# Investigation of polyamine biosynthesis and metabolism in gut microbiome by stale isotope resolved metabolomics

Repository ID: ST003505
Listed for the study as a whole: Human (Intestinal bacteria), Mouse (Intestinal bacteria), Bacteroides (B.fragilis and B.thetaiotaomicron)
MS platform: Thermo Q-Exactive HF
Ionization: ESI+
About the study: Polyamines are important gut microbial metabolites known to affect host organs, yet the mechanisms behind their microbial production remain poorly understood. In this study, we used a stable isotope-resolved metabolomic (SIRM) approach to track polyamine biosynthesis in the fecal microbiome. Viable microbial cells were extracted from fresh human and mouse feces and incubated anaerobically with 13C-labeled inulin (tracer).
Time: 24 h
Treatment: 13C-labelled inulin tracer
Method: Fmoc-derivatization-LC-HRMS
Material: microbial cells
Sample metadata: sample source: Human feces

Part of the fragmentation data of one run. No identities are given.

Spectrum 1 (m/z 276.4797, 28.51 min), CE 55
60.3942 ... 999
66.6328 ... 722
76.3068 ... 778
106.3665 ... 816
116.8079 ... 992
127.4561 ... 800
146.6494 ... 783
150.7652 ... 794
153.2211 ... 777
183.3269 ... 930

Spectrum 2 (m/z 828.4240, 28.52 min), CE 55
145.0312 ... 796
158.0908 ... 719
228.8272 ... 872
316.0342 ... 999
398.1272 ... 771

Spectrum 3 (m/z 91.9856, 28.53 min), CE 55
60.8073 ... 781
61.1289 ... 965
80.0335 ... 865
83.3994 ... 827
88.4785 ... 999

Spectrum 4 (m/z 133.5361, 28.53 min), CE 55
79.4808 ... 863
93.3072 ... 850
110.3626 ... 999

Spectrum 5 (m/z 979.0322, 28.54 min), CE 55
95.9767 ... 675
225.1839 ... 935
287.9155 ... 736
476.3572 ... 999
808.9686 ... 929

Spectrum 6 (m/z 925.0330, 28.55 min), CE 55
81.3028 ... 846
91.9459 ... 816
97.1993 ... 880
105.1674 ... 814
128.6832 ... 918
670.5721 ... 999

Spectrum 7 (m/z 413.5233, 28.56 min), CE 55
59.0149 ... 780
193.8226 ... 907
245.9664 ... 950
270.1176 ... 999

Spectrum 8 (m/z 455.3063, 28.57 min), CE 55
57.1031 ... 851
90.4695 ... 999
117.7308 ... 953

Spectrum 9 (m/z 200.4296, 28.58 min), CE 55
63.7648 ... 882
84.3579 ... 999
84.6898 ... 882
98.5366 ... 998

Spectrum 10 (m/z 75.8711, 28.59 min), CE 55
51.2241 ... 906
65.4685 ... 999
68.9660 ... 955

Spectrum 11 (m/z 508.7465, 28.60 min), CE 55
50.0513 ... 645
59.7379 ... 721
117.4732 ... 779
135.2300 ... 792
135.2402 ... 999
183.4837 ... 838
215.5704 ... 861
236.3827 ... 827
250.6968 ... 946
455.6651 ... 939

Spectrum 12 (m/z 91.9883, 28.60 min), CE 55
53.1453 ... 779
54.6720 ... 952
56.9455 ... 792
60.1833 ... 839
64.2540 ... 945
65.8130 ... 999
83.1677 ... 891
91.9871 ... 850

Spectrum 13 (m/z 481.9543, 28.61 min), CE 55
68.3606 ... 923
175.0626 ... 999
177.3403 ... 921
273.2849 ... 948
451.8604 ... 926

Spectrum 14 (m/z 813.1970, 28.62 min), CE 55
60.0101 ... 800
68.0176 ... 849
142.1023 ... 921
162.9987 ... 999
417.7766 ... 929

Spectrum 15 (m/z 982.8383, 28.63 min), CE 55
87.1537 ... 820
92.4681 ... 774
123.4226 ... 777
441.4061 ... 995
949.0721 ... 999

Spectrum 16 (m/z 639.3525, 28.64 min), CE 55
247.9501 ... 999
286.1388 ... 906
445.1744 ... 949
614.9182 ... 897

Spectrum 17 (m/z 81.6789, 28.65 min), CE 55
51.9175 ... 779
51.9335 ... 824
64.9525 ... 869
65.0377 ... 999
65.8819 ... 901
67.9606 ... 820
70.8896 ... 999
71.9842 ... 879
72.0926 ... 903

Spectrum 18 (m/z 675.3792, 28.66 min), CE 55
54.1700 ... 702
76.0978 ... 834
81.4427 ... 732
90.2025 ... 743
100.1452 ... 851
172.4734 ... 999
257.1874 ... 962

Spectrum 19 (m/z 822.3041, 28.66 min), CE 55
66.0179 ... 685
326.0453 ... 799
587.7861 ... 999
665.5569 ... 855

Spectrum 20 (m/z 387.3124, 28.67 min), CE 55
63.9323 ... 625
67.9447 ... 887
100.0004 ... 850
207.1437 ... 823
293.8965 ... 855
321.0004 ... 846
327.8182 ... 999

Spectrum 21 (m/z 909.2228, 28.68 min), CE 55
71.8809 ... 792
229.2670 ... 754
273.7851 ... 869
330.7228 ... 771
638.2388 ... 999

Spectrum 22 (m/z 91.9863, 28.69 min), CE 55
50.9081 ... 990
51.5007 ... 988
58.7852 ... 924
72.5498 ... 999

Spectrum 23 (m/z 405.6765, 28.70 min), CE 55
58.9142 ... 829
84.9883 ... 891
93.0937 ... 959
208.0090 ... 893
231.2808 ... 999

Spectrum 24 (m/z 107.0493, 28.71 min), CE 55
66.2849 ... 950
95.5919 ... 999

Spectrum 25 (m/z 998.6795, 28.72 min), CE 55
77.9032 ... 722
88.6321 ... 747
115.3810 ... 709
164.0104 ... 827
817.2516 ... 999

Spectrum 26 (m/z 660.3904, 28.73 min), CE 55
67.7730 ... 774
73.1638 ... 892
113.3326 ... 884
128.2776 ... 962
131.7330 ... 849
198.3484 ... 999
231.5132 ... 951
495.3522 ... 903
506.9083 ... 929

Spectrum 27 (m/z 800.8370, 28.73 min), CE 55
72.0849 ... 861
92.0164 ... 852
96.0009 ... 830
105.8842 ... 827
149.8166 ... 999
373.7686 ... 932
438.7234 ... 908
522.9993 ... 895
574.4331 ... 971

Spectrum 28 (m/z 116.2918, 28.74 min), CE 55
52.8163 ... 868
62.1647 ... 915
100.6785 ... 999

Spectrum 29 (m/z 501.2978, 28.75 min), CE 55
81.9307 ... 829
146.0583 ... 881
325.3845 ... 999
328.7025 ... 992

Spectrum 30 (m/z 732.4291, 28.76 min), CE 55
69.0560 ... 614
70.0243 ... 586
87.9238 ... 656
220.7549 ... 797
237.8176 ... 999
529.3312 ... 777

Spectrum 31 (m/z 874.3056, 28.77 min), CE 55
76.8783 ... 720
85.8713 ... 663
91.0477 ... 718
120.9304 ... 785
162.0108 ... 839
169.9202 ... 809
281.8728 ... 815
336.7466 ... 999
512.9684 ... 803
746.5950 ... 846

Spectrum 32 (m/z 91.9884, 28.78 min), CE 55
51.5546 ... 917
53.2534 ... 800
54.7497 ... 999
55.4066 ... 997
56.4531 ... 895
75.6667 ... 919
85.4534 ... 904

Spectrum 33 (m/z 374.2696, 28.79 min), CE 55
55.2640 ... 879
57.3706 ... 745
64.0782 ... 854
81.6924 ... 889
107.7760 ... 999
111.3348 ... 873
123.4196 ... 948
138.8884 ... 990

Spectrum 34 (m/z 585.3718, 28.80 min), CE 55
53.7816 ... 894
66.0198 ... 954
91.5568 ... 764
102.9947 ... 952
118.4234 ... 882
412.0829 ... 999

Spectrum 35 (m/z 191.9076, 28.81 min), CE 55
51.2446 ... 969
53.0510 ... 780
56.8211 ... 774
59.1478 ... 916
85.7364 ... 999
103.9549 ... 918
105.0295 ... 903
152.7633 ... 992

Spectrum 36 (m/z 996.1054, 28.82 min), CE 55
82.2058 ... 762
103.6350 ... 867
105.0961 ... 659
116.3838 ... 999
128.2525 ... 866
400.9368 ... 847
451.1333 ... 838

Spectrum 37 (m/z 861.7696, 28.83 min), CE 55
67.6504 ... 722
103.6969 ... 824
117.3390 ... 826
146.3936 ... 773
164.4650 ... 733
164.5115 ... 799
166.5208 ... 775
235.7647 ... 782
292.4075 ... 908
453.0122 ... 999

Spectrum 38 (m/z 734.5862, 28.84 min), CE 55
274.2138 ... 819
476.3376 ... 999
476.8367 ... 886
684.7653 ... 979

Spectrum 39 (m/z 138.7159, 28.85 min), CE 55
51.4257 ... 653
59.5872 ... 685
62.9352 ... 595
73.7338 ... 999
87.7421 ... 790
97.1775 ... 784
117.9298 ... 798

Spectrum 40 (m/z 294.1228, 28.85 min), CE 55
63.3822 ... 908
89.6367 ... 701
89.8823 ... 750
126.4115 ... 699
129.1709 ... 754
139.7190 ... 751
158.4422 ... 698
191.8113 ... 753
234.5424 ... 847
264.4443 ... 999

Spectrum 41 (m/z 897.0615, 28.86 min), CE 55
186.0803 ... 719
247.0602 ... 750
403.9537 ... 839
458.9419 ... 999

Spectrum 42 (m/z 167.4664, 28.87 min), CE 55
51.7897 ... 714
53.3451 ... 766
53.4926 ... 686
60.8002 ... 999
63.4844 ... 683
86.5286 ... 959
95.9673 ... 879
98.4686 ... 705
102.1471 ... 832
152.5103 ... 789

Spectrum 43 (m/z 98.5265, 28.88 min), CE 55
52.5667 ... 901
53.3797 ... 713
54.3886 ... 871
57.0687 ... 999
60.9438 ... 899
69.3637 ... 936
76.7141 ... 897
78.9411 ... 869
81.5989 ... 986
94.2703 ... 982

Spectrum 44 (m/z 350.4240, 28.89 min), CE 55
56.0322 ... 755
56.9580 ... 704
66.9702 ... 727
171.1710 ... 755
225.9078 ... 816
272.7937 ... 999

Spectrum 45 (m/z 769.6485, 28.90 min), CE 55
63.9609 ... 700
111.0500 ... 676
519.7390 ... 993
699.5540 ... 999

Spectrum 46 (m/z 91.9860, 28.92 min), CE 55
54.8353 ... 999
69.2679 ... 928
70.7844 ... 922
79.1811 ... 967

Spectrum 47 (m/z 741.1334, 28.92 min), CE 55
87.8856 ... 910
90.2083 ... 790
101.4659 ... 858
109.6660 ... 828
127.9744 ... 910
198.0870 ... 828
220.4051 ... 908
406.5950 ... 999

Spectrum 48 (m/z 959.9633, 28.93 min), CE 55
294.8640 ... 846
596.3720 ... 861
631.2771 ... 805
726.5625 ... 976
865.7861 ... 999

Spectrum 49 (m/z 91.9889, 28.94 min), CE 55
50.0623 ... 747
52.7332 ... 702
63.0334 ... 975
65.8188 ... 887
72.5085 ... 999
84.7364 ... 884

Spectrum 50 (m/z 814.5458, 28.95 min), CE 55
76.0200 ... 762
123.0774 ... 732
148.0085 ... 798
184.9956 ... 999
344.3883 ... 888
352.7411 ... 731

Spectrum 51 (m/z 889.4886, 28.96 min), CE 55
191.9398 ... 771
199.8237 ... 971
297.8356 ... 908
309.9831 ... 813
472.8214 ... 999

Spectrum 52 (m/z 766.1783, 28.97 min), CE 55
59.3802 ... 869
64.7855 ... 858
77.2781 ... 788
91.3130 ... 816
99.7261 ... 847
137.7614 ... 874
154.9629 ... 865
188.3190 ... 940
223.8503 ... 917
342.2101 ... 999

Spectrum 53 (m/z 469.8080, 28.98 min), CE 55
54.3970 ... 755
57.7961 ... 830
70.7714 ... 757
82.2780 ... 776
88.0950 ... 722
130.6155 ... 852
137.4520 ... 851
148.8682 ... 999
173.2481 ... 948
293.4624 ... 885

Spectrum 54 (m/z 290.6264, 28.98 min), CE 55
50.1966 ... 873
57.2916 ... 809
101.0332 ... 888
127.7193 ... 988
127.9328 ... 978
175.5443 ... 927
238.3995 ... 949
272.5236 ... 999

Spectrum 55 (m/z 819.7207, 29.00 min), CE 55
204.0236 ... 929
246.9487 ... 898
279.2106 ... 999
569.8082 ... 920
734.3614 ... 931

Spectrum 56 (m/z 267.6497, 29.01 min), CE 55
79.9267 ... 813
111.9109 ... 758
112.0354 ... 999
122.0617 ... 764
123.1364 ... 868

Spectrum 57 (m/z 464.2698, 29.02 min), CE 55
69.7639 ... 966
249.5282 ... 999

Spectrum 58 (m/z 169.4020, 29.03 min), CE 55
50.4384 ... 707
56.5719 ... 840
60.3283 ... 831
76.4984 ... 971
79.5916 ... 978
82.6550 ... 900
119.8800 ... 942
153.0474 ... 999

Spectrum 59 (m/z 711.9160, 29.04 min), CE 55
58.0822 ... 792
111.1090 ... 755
150.1204 ... 848
175.9267 ... 820
359.8351 ... 922
362.0829 ... 901
619.5992 ... 999

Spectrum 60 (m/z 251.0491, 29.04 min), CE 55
55.7693 ... 799
96.0622 ... 791
146.0128 ... 959
148.3404 ... 944
233.5125 ... 999
